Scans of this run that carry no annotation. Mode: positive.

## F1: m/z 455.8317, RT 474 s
455.827:23 453.349:24 452.851:25 378.357:21 361.329:30 289.237:18 243.173:21 231.192:47 214.154:35 175.132:22 174.158:18 173.153:100 117.089:33 115.111:47

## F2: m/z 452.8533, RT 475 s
452.849:42 347.280:20 289.235:20 269.718:32 243.179:16 233.174:22 231.195:47 214.154:51 193.146:25 185.133:17 174.153:23 173.152:100 117.091:35 115.111:60

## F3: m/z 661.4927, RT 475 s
661.487:100 659.540:5 658.537:14 657.535:5 649.533:4 642.512:3 641.505:5 640.510:7 434.221:2 289.237:6 221.135:2 217.177:8 145.121:16 128.148:2

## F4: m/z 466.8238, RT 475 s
466.820:100 465.310:14 464.338:30 463.841:30 456.330:18 455.826:33 455.326:41 301.716:13 301.215:14 243.178:15 231.192:13 214.155:27 173.151:35 117.091:14

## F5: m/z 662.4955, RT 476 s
662.489:100 660.534:4 659.539:12 658.535:9 649.526:6 643.510:3 641.507:4 505.415:4 417.259:3 361.291:6 289.236:11 217.179:13 146.123:4 145.122:49

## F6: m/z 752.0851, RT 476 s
752.076:100 744.059:1 743.564:5 743.059:4 429.285:1 427.304:1 371.237:2 233.172:5 231.195:3 175.131:3 174.155:2 173.153:15 117.090:8 115.110:8

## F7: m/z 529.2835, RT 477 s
529.276:100 527.254:4 451.416:7 450.413:17 425.321:9 405.356:9 405.307:5 309.171:4 241.153:6 240.151:4 239.150:7 160.953:5 145.117:3 121.098:4

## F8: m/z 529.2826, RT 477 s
529.276:100 451.415:9 450.414:18 449.384:2 449.323:2 426.330:2 425.317:4 406.362:2 405.356:3 361.258:3 239.172:2 233.010:2 187.153:2 142.938:2

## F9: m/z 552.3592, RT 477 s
549.279:6 509.299:7 508.306:11 507.294:23 471.368:16 429.343:10 428.338:21 427.338:100 327.202:10 313.309:13 297.276:6 177.112:6 133.085:22 111.119:7

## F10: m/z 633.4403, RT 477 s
633.431:100 631.476:23 546.262:11 545.261:7 533.183:8 507.278:7 407.991:7 304.230:7 233.068:8 177.151:7 119.087:8 112.087:7 109.102:9 105.033:7

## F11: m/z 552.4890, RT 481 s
552.482:100 508.426:9 507.421:35 507.296:7 471.366:13 427.339:12 357.334:5 313.314:7 249.124:5 195.119:5 160.132:4 145.124:7 133.084:7 100.084:5

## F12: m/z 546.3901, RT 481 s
543.897:35 543.393:33 542.890:34 535.390:21 534.882:20 467.412:55 466.410:100 449.383:53 272.250:19 271.159:21 206.043:21 173.157:18 157.124:23 107.969:17

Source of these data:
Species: Homo sapiens
Instrument: maXis
Preparation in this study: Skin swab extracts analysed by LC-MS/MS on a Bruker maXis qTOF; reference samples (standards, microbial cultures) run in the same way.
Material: skin swab
Project: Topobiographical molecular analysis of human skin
